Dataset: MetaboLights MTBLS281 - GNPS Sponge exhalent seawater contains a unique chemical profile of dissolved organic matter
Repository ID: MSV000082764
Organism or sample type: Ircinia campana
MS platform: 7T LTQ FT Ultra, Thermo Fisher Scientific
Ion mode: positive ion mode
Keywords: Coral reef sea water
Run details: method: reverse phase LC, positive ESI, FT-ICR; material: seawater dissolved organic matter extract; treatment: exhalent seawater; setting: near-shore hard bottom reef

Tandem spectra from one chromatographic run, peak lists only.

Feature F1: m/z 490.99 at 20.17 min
strong (>30%): 473.034 445.162 472.160
medium (5-30%): 455.231 363.000 447.109 454.280 474.051 362.339 433.311

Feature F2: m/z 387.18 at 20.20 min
strong (>30%): 369.058
medium (5-30%): 266.988 387.180 349.249 351.152 341.201 370.024 343.047 359.093 305.151

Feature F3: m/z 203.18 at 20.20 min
strong (>30%): 147.017 161.036
medium (5-30%): 133.009 118.934 134.969 175.023 185.020 104.969 109.092 107.012

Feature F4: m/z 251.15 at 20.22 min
strong (>30%): 205.026 191.018 233.112 200.061
medium (5-30%): 201.112 179.081 162.958 177.041 189.173 203.131

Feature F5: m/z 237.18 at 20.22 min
strong (>30%): 219.029
medium (5-30%): 191.041 201.175 177.126 209.006 181.069 195.153 165.078
weak (<5%): 167.044 158.969

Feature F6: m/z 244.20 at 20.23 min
strong (>30%): 226.051
medium (5-30%): 208.050 198.093 216.034 227.145 201.996 190.147
weak (<5%): 202.938 184.205

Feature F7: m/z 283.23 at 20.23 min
strong (>30%): 265.147
medium (5-30%): 251.189 237.043 223.155 247.071 266.089 255.111 135.037
weak (<5%): 215.109 239.186

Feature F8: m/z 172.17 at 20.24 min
strong (>30%): 130.077 115.969
weak (<5%): 154.024

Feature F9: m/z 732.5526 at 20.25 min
strong (>30%): 714.309 633.303 495.991 686.777 570.323
medium (5-30%): 541.883 587.393 509.307 589.407 715.357

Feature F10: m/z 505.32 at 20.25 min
strong (>30%): 487.128 253.162
medium (5-30%): 469.089 377.184 203.078 470.173 488.364 459.125 337.291 251.079

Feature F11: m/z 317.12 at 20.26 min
strong (>30%): 299.098 236.135 235.154
medium (5-30%): 271.100 281.120 189.117 219.151 163.099 289.128 217.029

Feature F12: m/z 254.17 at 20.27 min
strong (>30%): 204.163 203.063 236.124 181.071 235.108 147.008 147.986
medium (5-30%): 182.074 161.125 201.064
